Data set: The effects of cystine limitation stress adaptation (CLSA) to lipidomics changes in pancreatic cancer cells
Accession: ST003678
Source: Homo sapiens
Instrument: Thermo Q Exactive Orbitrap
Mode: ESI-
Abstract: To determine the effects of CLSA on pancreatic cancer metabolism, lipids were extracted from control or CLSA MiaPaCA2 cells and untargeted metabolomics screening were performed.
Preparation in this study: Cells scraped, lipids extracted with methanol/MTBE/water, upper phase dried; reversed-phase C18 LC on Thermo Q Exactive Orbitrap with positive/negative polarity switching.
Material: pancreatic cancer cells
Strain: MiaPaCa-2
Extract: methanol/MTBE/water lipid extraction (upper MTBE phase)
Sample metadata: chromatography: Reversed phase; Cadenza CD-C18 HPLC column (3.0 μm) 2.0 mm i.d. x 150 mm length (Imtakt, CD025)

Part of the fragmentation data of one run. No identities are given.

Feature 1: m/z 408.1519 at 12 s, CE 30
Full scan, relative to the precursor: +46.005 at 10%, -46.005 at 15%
61.9882[9999]
283.9731[279]
379.6649[257]
232.9580[253]
253.0092[244]
223.8425[243]
143.9922[242]

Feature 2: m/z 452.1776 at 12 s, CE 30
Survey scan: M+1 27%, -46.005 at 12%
61.9882[9999]
354.1800[492]
329.1198[483]
227.2071[447]
96.0765[437]
53.0236[431]
423.3863[411]
139.8720[404]
118.9885[394]

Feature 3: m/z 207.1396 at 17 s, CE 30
207.1396[9999]
162.9838[4609]
118.9939[1037]
61.9882[572]
103.9214[524]
160.9479[494]
87.9260[388]
139.0022[373]
186.9994[358]
166.9935[345]
163.9297[212]
87.0094[186]
123.9473[133]
160.9413[130]

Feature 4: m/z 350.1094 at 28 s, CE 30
61.9882[9999]
324.3875[276]
211.2106[257]
97.0382[256]

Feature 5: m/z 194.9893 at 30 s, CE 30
130.9935[9999]
92.9298[582]
69.0152[486]
96.9707[288]
126.9803[280]

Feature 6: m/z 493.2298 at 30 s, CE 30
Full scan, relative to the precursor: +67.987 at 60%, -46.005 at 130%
69.0120[9999]
69.0141[8246]
61.9882[4040]
87.0093[2553]
326.9946[1952]
248.9731[1658]
233.9241[1608]
50.9322[1584]
92.8792[1579]

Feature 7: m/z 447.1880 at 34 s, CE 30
112.9869[9999]
99.0463[6220]
61.9883[6015]
87.0094[5473]
57.0345[3471]
282.8579[3330]
230.0117[3259]
79.9211[3203]
337.9411[2798]
350.0571[2766]
414.9285[2729]

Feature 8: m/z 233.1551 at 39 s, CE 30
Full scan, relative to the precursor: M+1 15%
233.1551[9999]
96.9706[355]
83.0507[193]
164.9580[132]
186.9475[124]
164.9281[94]

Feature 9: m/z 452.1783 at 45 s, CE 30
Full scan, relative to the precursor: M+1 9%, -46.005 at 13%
61.9882[9999]
112.9869[1108]
349.0836[396]
433.3301[321]
120.8855[300]
249.9359[299]
425.0103[286]
245.7626[275]
66.0493[272]

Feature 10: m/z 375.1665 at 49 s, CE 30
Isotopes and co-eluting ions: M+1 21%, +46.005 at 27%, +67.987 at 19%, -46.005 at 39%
87.0095[9999]
61.9882[7568]
97.0305[3110]
99.0463[2981]
112.9867[2741]
102.9767[2468]
336.6935[2369]
107.0418[2080]
148.0368[2025]
225.8049[1952]
269.8139[1904]
301.0969[1899]
158.8887[1817]

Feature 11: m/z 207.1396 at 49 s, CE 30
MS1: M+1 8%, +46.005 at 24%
207.1396[9999]
162.9838[4228]
118.9941[931]
139.0023[389]
160.9483[384]
160.9413[263]
103.9213[183]
61.9881[172]
146.9885[146]
87.0095[141]
166.9939[116]
163.0772[98]
186.9999[95]
163.9873[86]

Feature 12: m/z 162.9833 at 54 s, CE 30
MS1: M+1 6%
118.9936[9999]
119.0513[1108]
121.0417[821]
162.9832[530]
142.9936[334]
61.9882[303]

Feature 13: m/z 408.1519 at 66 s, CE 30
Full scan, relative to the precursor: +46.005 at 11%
61.9882[9999]
69.0182[3845]
69.0203[2270]
240.0975[546]
148.1451[530]
158.9514[499]

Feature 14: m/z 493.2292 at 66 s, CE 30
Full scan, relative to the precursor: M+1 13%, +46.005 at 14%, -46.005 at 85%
61.9883[9999]
87.0095[1869]
449.5364[1774]
470.1576[1499]
242.0485[1474]
268.8727[1267]

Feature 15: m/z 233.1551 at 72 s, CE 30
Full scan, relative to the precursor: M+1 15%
233.1551[9999]
96.9706[300]
83.0508[163]
186.9472[146]
164.9578[99]
164.9453[57]

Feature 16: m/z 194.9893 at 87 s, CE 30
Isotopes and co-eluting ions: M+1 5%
130.9935[9999]
92.9299[652]
194.9899[286]
126.9803[280]
96.9706[253]
131.9968[248]

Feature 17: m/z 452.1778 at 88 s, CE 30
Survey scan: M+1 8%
61.9883[9999]
112.9868[785]
242.8344[424]
240.2588[403]
269.8519[392]
135.9767[356]

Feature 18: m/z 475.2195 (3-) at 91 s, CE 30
112.9867[9999]
640.1593[5688]
211.5441[5473]
877.9146[5283]
768.9929[5258]
303.0141[5239]
1052.6152[5180]
545.3992[5126]
1016.1489[5078]
718.3100[4907]
1172.0376[4885]
755.0941[4777]
630.4299[4719]
149.9932[4631]

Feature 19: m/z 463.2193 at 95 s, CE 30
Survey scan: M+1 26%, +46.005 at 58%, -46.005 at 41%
61.9883[9999]
113.0619[7641]
87.0094[7226]
273.1345[2959]
243.8641[1949]
147.0097[1892]
252.2687[1871]
160.8507[1820]
336.7774[1719]
65.9718[1618]
300.3181[1599]

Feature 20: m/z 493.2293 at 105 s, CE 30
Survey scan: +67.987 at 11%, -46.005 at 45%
61.9882[9999]
69.0187[9296]
69.0167[8612]
198.9417[2106]
255.8288[1814]
355.8682[1797]
225.9116[1791]
129.0305[1753]
300.9903[1752]
302.0014[1738]
360.2622[1737]
357.3121[1636]
236.7374[1612]
351.2643[1572]

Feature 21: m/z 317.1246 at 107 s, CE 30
112.9867[9999]

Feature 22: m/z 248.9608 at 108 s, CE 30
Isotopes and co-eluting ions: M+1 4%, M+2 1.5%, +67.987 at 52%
112.9867[9999]
154.9747[463]

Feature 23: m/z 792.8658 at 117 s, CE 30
112.9867[9999]
61.9883[2355]
102.9579[2251]
95.9362[2085]
154.0122[2051]
721.6649[1963]
592.5771[1908]
157.0636[1898]
673.3774[1894]
596.7462[1852]
312.6709[1846]
224.8076[1824]
392.2418[1809]
710.5470[1786]

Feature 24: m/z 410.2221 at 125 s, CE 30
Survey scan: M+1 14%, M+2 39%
61.9882[9999]
160.8429[4270]
112.9867[3889]
157.8641[2490]
348.4124[2429]
263.9724[2317]
87.0092[2298]
68.9957[2297]
311.9112[2293]
70.9633[2158]
90.9265[1880]

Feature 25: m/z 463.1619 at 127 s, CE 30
135.0463[9999]
463.1636[4377]
61.9882[3884]
162.8399[2392]
160.8428[2219]
145.0516[1323]
436.8748[1225]
437.9806[1177]
216.8592[1174]
87.0095[1173]
238.0794[1097]
112.9868[988]
121.9178[982]
186.9062[976]

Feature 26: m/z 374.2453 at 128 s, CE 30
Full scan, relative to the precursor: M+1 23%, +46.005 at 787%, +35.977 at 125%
374.2454[9999]
61.9883[55]

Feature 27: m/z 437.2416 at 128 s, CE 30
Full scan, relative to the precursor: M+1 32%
61.9882[9999]
162.8401[2132]
160.8430[505]
115.0775[389]
112.9868[332]
87.0095[266]
164.0787[244]
109.0383[225]
56.9046[214]
199.0398[210]

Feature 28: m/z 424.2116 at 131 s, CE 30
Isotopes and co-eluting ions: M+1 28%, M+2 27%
61.9882[9999]
112.9867[7284]
201.1139[6279]
341.2346[3108]
202.8340[1504]
382.1774[1439]
91.8579[1359]
159.8613[1204]
53.9074[1128]

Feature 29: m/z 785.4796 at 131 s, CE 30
69.7006[9999]
97.2615[9789]
69.7023[3071]
760.9647[2442]
89.7608[2339]
385.8584[2278]
143.6824[2268]
77.5561[2267]
121.4632[2181]
104.5726[2179]
57.1245[2103]
143.6879[2087]
120.1014[2055]
79.7209[2018]

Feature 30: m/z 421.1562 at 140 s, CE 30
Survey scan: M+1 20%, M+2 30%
61.9882[9999]
375.2495[8676]
374.2450[7768]
317.1728[2225]
138.8406[2213]
112.9863[1926]
262.3120[1842]
255.0255[1774]
214.0921[1715]

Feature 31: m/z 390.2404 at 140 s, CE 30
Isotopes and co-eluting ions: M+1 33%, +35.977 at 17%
390.2403[9999]
69.0117[165]
61.9882[157]
69.0097[125]
87.0094[99]
266.9863[61]

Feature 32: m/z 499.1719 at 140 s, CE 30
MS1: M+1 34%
112.9867[9999]
68.9957[2827]
493.3669[393]
163.8084[387]
97.0667[384]
200.2200[381]
74.9985[368]
138.9477[348]
57.0466[348]
176.2237[342]
166.9805[326]

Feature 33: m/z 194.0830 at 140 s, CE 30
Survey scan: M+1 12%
194.0829[9999]
130.9935[3220]
92.9299[171]
69.4684[145]
97.2623[106]

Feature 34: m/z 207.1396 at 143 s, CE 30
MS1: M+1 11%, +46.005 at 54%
207.1396[9999]
162.9839[2990]
163.0048[887]
118.9941[739]
187.0000[263]
160.9482[226]
142.9933[125]
166.9933[114]
139.0025[101]
103.9213[76]
85.8913[71]
198.1288[64]
61.9883[60]

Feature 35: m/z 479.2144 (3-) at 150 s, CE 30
1121.2368[9999]
145.0518[9921]
1019.3684[8647]
1097.0114[8627]
385.0065[8183]
1168.1875[8090]
1148.5127[7963]
1037.4589[7900]
946.2129[7743]
643.5641[7719]
305.6837[7685]
303.3242[7646]
321.9986[7494]
118.7780[7343]

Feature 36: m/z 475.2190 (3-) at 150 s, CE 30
1071.5302[9999]
991.9537[8979]
159.4434[8896]
254.5689[8769]
523.4786[8593]
129.7408[8578]
226.3285[8554]
335.5114[8500]
147.8640[8442]
140.9638[8232]
312.6578[8075]
114.9592[7963]
138.8400[7851]
358.3970[7836]

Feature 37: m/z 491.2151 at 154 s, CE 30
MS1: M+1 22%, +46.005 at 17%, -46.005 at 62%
69.0269[9999]
69.0247[8886]
87.0094[4382]
61.9883[3545]
376.8383[2192]
452.4734[2071]
195.8395[2062]
297.1243[1975]
339.1199[1954]
263.7404[1734]
59.9776[1545]

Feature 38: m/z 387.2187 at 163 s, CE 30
121.0305[9999]
387.2219[1595]
239.2026[1234]
343.2289[879]
112.9866[680]
87.0094[677]
243.0054[587]
237.1872[497]
59.0137[274]
83.0507[265]
143.0723[254]
164.0364[222]

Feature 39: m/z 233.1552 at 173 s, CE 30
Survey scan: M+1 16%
233.1551[9999]
96.9706[276]
83.0507[118]
164.9579[71]
186.9474[67]
164.9456[63]
69.9656[62]
116.9221[58]

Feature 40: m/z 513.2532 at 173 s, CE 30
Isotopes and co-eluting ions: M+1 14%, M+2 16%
291.1606[9999]
223.1014[9584]
68.9793[6757]
513.2535[6591]
96.9611[5190]
221.0858[4113]
141.1295[1421]
121.0306[1367]
134.0383[1261]
61.9882[1164]
112.9867[971]
247.1705[937]
243.7711[857]
331.3958[639]

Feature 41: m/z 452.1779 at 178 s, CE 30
61.9882[9999]
227.2022[1706]
112.9866[464]
141.9657[409]
94.8843[399]
124.8979[367]
93.9300[366]
120.9611[350]
168.9966[349]
85.0038[336]
156.0909[329]
163.0548[316]

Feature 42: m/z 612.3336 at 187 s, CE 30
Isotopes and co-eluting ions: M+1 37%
327.2335[9999]
517.3095[6557]
500.4781[6386]
105.0898[6088]
61.9882[5839]
356.2957[5790]
362.1591[5595]
173.8717[5361]

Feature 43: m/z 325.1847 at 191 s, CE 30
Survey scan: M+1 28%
325.1848[9999]
87.0094[104]
61.9882[83]
126.9804[79]
112.9868[79]
174.9576[61]
78.9594[57]
264.9915[57]
281.2494[57]
259.7773[54]
214.7563[52]

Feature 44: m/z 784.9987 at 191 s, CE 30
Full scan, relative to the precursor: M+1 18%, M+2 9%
161.2040[9999]
57.9358[8398]
414.1565[8344]
607.6812[8212]
229.9382[8095]
220.0357[7919]
56.9320[7704]
335.3361[7612]
104.9046[7529]
298.7442[7529]
366.8836[7358]
392.0660[7197]
58.0487[7157]
63.9669[6620]

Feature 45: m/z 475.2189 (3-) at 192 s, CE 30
112.9864[9999]
475.2177[9135]
459.9153[9106]
910.2679[8632]
670.9128[8295]
278.2206[8236]
979.0612[7865]
896.6934[7695]
175.5150[7446]
208.3653[7363]
129.2089[7104]
148.0423[6674]
117.2968[6430]
143.0512[6269]

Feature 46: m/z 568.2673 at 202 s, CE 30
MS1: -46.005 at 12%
303.2333[9999]
61.9882[1992]
310.2431[1018]
285.2104[1000]
223.1822[948]
335.7631[937]
363.1385[914]
458.3209[903]
198.9310[853]

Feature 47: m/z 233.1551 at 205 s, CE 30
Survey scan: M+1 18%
233.1551[9999]
96.9707[251]
83.0507[173]
186.9471[97]
164.9578[86]

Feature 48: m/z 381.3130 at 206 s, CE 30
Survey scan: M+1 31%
381.3131[9999]
145.0994[1351]
68.8934[699]
68.8955[400]
61.9883[161]
227.2024[102]
95.0356[89]
227.2223[84]
253.1816[81]
214.9140[78]
347.2799[75]
244.2037[68]
241.0172[67]

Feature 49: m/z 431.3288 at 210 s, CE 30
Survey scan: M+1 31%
431.3286[9999]
145.0992[6147]
112.9867[720]
87.0093[435]
61.9882[188]
113.0618[176]
57.0344[169]
68.9958[168]
280.1796[144]
199.1095[126]

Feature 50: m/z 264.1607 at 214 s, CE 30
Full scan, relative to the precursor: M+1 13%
264.1606[9999]
112.9867[235]
61.9883[141]
164.0358[94]

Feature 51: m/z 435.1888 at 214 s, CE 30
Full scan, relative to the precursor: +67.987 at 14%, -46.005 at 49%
61.9883[9999]
87.0094[2135]
309.1512[1105]
393.4126[1072]
174.0798[923]
140.9287[880]

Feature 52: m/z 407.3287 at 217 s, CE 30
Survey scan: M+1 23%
407.3285[9999]
145.0992[1549]
61.9883[699]
69.0264[379]
69.0284[145]
196.0386[75]
87.0094[74]
96.9611[73]
112.9867[70]
57.0343[56]

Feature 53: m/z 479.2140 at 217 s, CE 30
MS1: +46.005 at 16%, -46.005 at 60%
61.9882[9999]
69.0577[9867]
69.0556[4553]
169.1362[1847]
99.0461[1811]
198.9695[1705]
198.1580[1695]
424.9862[1659]
99.9039[1554]
344.9549[1551]
223.9750[1504]
59.8866[1487]
139.9076[1449]
459.1179[1435]

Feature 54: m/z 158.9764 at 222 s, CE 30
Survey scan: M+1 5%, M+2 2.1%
115.9218[9999]
97.0669[2754]
130.9846[1598]
57.0344[1076]
101.0255[799]
115.0775[585]
116.9220[424]
102.9898[418]
116.9296[243]

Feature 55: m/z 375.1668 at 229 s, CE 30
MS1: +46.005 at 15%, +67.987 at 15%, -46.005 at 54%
87.0094[9999]
143.0723[8236]
61.9882[7094]
329.1611[6240]
99.0459[4619]
113.0257[4531]
107.1442[4482]
112.9865[4419]
157.0572[4194]
287.8255[4035]
82.9578[3996]
126.0064[3960]
241.0562[3957]
85.0110[3889]

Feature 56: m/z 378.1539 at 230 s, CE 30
112.9867[9999]
61.9882[8402]
174.9570[2844]
68.9958[2469]
264.1607[879]
87.0094[702]
262.2560[499]
197.9862[450]
132.8488[435]
58.0144[431]
374.6657[429]
273.9517[410]
53.0126[407]
53.0842[403]

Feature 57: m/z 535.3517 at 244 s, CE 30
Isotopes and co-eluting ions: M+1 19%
475.3312[9999]
68.9415[9291]
61.9882[1977]
168.0436[1927]
96.8779[967]
140.9432[843]
66.9614[762]
60.9369[734]

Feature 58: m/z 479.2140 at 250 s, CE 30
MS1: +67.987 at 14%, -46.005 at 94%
61.9883[9999]
87.0094[1206]
99.0462[1046]
97.0670[897]
212.1822[738]
156.0851[641]
210.7991[616]

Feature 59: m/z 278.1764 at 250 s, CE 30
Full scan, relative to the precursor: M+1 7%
278.1763[9999]
69.1006[568]
61.9882[326]
69.1025[119]
122.0340[78]
254.9351[68]
50.0223[66]
94.9959[56]

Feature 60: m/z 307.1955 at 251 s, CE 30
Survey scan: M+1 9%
307.1952[9999]
96.9611[1158]
61.9882[1127]
102.9578[323]
266.9879[145]
112.9867[88]
295.9626[88]
92.9969[79]
99.0466[73]
157.1748[73]

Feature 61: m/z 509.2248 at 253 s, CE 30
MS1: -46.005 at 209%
68.9357[9999]
61.9882[3833]
281.2487[3579]
130.0353[893]
88.0457[889]
220.7684[860]
93.9882[852]
99.0462[828]
66.0663[821]
121.9076[801]
215.1549[795]
154.1800[781]
208.7614[781]
241.7785[774]

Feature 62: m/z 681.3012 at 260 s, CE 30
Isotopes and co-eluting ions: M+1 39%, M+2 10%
653.3040[9999]
78.9595[7192]
681.3008[5551]
447.1332[3237]
285.1266[1987]
115.9217[1550]
527.6024[1094]
549.1392[1020]
215.9640[879]
356.3020[832]

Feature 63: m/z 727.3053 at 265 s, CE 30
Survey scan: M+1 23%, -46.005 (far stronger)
68.8945[9999]
68.8925[2278]
61.9883[1284]
652.2217[1223]
583.8840[1174]
152.1167[1163]
517.9822[1141]
589.6613[1099]
133.1101[1078]
384.8000[1063]
75.0710[1058]
345.1928[1052]
253.8763[1049]
191.9470[1038]

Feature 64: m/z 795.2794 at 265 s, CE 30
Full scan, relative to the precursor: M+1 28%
115.9218[9999]
158.9763[1189]
178.2056[835]
233.7823[751]
701.2864[747]
440.5340[743]
417.1257[740]
116.1040[736]
652.5807[718]
506.3025[708]
598.6096[679]
214.9741[674]
419.7118[674]
244.8801[669]

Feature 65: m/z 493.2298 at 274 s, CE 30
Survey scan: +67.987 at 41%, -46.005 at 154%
61.9883[9999]
70.0507[9770]
70.0526[3808]
387.0647[2680]
87.0093[2634]
394.1027[2600]
99.0465[2536]
386.8265[2512]
414.3318[2491]
255.2343[2488]
237.3001[2430]
199.1947[2279]
54.0239[2173]
180.8867[2136]

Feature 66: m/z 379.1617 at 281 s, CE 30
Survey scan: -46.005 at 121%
174.9568[9999]
61.9882[5297]
197.9873[1788]
151.0077[1382]
87.0095[1323]
80.9657[1174]
342.2099[809]
268.0139[801]
268.9390[749]
58.9739[731]
256.8337[667]

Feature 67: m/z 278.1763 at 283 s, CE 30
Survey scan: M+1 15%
278.1764[9999]
61.9882[409]
121.0306[127]
193.9941[121]
236.8249[88]
162.1854[76]
182.0690[75]
243.9196[75]
151.9145[74]
128.0077[73]
125.8423[73]
156.0030[73]

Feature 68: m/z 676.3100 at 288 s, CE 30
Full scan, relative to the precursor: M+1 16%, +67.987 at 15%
112.9868[9999]
61.9883[1196]
227.7826[988]
534.7653[879]
530.8721[826]
221.0925[798]
97.0344[795]
526.4399[790]
160.8873[780]
116.8686[742]
436.8426[721]
150.1441[715]
53.9748[710]
153.9541[693]

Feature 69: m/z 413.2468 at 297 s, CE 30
112.9867[9999]
87.0095[9076]
61.9883[8290]
276.7805[7392]
233.9904[7060]
374.8435[6264]
82.1004[6225]
81.0538[6113]
77.9336[5600]

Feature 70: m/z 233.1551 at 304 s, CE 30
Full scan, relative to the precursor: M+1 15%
233.1551[9999]
96.9706[249]
83.0507[199]
164.9576[87]
112.9868[74]
186.9474[61]

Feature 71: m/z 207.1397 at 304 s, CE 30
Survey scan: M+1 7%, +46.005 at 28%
207.1397[9999]
162.9838[3786]
118.9940[889]
163.0047[673]
186.9996[325]
61.9882[307]
92.9967[185]
103.9214[176]
160.9485[170]
166.9934[148]
160.9417[147]
139.0024[142]
142.9938[116]
123.9474[103]

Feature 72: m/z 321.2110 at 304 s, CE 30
321.2109[9999]
96.9611[1003]
61.9882[670]
87.0094[102]
174.9572[97]
236.9960[85]
145.0516[85]
195.0362[80]
286.2909[78]
216.9906[73]
275.1507[67]
144.9927[66]
112.9869[56]
105.9780[56]

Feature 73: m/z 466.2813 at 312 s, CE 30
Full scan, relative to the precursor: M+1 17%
61.9882[9999]
69.0937[4809]
406.3101[2739]
51.9497[631]
269.7990[521]
288.0041[513]
327.3081[510]
397.1813[505]
53.9744[474]
118.9842[472]

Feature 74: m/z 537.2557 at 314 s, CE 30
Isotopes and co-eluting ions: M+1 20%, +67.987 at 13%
69.0781[9999]
69.0802[8461]
61.9883[3364]
251.7669[1972]
329.1430[1824]
241.9930[1791]
165.1873[1753]
69.0720[1578]
208.0448[1561]

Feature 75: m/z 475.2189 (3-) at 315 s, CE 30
112.9868[9999]
296.6582[2496]
1133.8127[2344]
1333.1251[2298]
100.0309[2185]
391.0651[2182]
728.5812[2168]
844.2460[2077]
902.6096[2055]
256.9839[1994]
143.0723[1958]
151.2998[1784]
276.2195[1775]
299.2545[1775]

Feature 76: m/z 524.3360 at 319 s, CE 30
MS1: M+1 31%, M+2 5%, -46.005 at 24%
464.3152[9999]
224.0697[1849]
61.9882[1432]
78.9593[565]
87.0096[458]
166.8880[394]
138.0670[377]
465.3170[374]
475.2895[369]
390.2844[356]
113.9538[350]
294.2888[348]
102.0493[347]
383.2335[335]

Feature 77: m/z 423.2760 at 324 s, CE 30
61.9882[9999]
298.9928[1849]
269.2497[1412]
278.9879[1398]
345.7441[1297]
131.9150[1286]
107.8515[1268]
79.0747[1267]
162.8721[1263]

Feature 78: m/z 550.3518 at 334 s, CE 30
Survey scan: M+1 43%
68.9201[9999]
490.3298[8236]
61.9882[6376]
68.9181[2047]
443.6680[1144]
231.8964[1095]
387.0516[1075]
202.0816[1030]
119.1087[874]

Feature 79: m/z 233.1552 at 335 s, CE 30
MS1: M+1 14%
233.1551[9999]
96.9707[313]
83.0508[177]
164.9579[91]
116.9220[88]
112.9866[72]
186.9473[62]

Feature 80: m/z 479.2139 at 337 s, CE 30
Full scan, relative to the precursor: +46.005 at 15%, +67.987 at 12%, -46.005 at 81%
61.9883[9999]
281.2489[3952]
282.2531[3823]
418.3100[2020]
87.0096[1568]
196.0385[1179]
154.9548[1115]
336.7387[1080]
399.2440[1043]
272.8708[1037]
304.3326[1035]
142.1868[993]
430.2490[987]

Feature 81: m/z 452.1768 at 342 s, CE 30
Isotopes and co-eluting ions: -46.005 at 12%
61.9883[9999]
255.2337[660]
112.9868[623]
444.2993[448]
313.7006[413]
432.2066[406]
134.0232[398]
449.0714[398]
315.2144[393]
164.1821[367]
77.0380[364]

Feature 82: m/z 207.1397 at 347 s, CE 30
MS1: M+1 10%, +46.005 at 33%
207.1397[9999]
162.9839[3503]
118.9939[811]
163.0050[667]
68.9200[585]
68.9181[342]
61.9883[271]
160.9483[183]
139.0023[175]
186.9991[163]
166.9937[134]
103.9211[108]
92.9966[104]
123.9473[101]

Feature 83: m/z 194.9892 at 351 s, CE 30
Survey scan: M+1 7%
130.9936[9999]
92.9299[793]
194.9895[244]
96.9706[241]
131.9968[217]

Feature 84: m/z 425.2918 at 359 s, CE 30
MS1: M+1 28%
61.9882[9999]
89.9471[2406]
211.0343[2304]
70.0739[2259]
324.7758[2209]
308.2368[2165]
57.0344[2003]
51.0406[1969]
175.8060[1859]
110.1314[1858]

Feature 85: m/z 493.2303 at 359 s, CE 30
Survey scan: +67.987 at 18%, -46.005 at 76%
69.0309[9999]
61.9882[8647]
69.0289[4223]
78.9594[2902]
168.0440[2697]
403.2637[1986]
452.2154[1663]
87.0095[1514]
213.0996[1417]
51.0384[1407]
286.1774[1377]
106.0258[1202]
50.8963[1152]

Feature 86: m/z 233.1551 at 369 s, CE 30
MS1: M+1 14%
233.1550[9999]
96.9706[226]
83.0507[151]
164.9579[130]
186.9473[64]

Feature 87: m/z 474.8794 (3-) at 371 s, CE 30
112.9867[9999]
484.6482[7161]
429.4940[6849]
535.3076[6812]
371.8161[6662]
391.2838[6543]
358.9770[6468]
360.1406[6294]
113.6321[5901]
318.8720[5695]
429.0323[5651]
301.3377[5626]
133.3810[5564]
147.3681[5536]

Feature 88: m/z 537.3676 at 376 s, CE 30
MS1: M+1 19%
477.3470[9999]
68.9428[8803]
168.0437[3186]
61.9882[1417]
447.6927[799]
78.9594[765]
268.0663[749]
333.6734[741]
210.9322[710]
53.0674[707]

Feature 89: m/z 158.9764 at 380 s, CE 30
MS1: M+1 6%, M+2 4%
115.9218[9999]
97.0669[2496]
130.9846[1204]
57.0344[867]
101.0254[710]
115.0775[537]
116.9220[420]
116.9295[292]
102.9898[253]

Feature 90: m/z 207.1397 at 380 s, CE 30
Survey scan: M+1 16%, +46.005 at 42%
207.1396[9999]
162.9838[3894]
118.9941[1210]
163.0050[779]
61.9882[412]
103.9214[371]
187.0001[337]
160.9481[323]
166.9933[159]
139.0020[147]
163.1139[105]
123.9475[91]
87.0095[83]

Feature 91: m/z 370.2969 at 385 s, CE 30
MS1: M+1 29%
112.9866[9999]
61.9881[7289]
87.0094[7114]
218.9868[6645]
219.8637[5175]
217.9713[5087]
76.0184[4912]
245.9873[4772]
231.8812[4616]
71.1013[4550]
104.1399[4494]
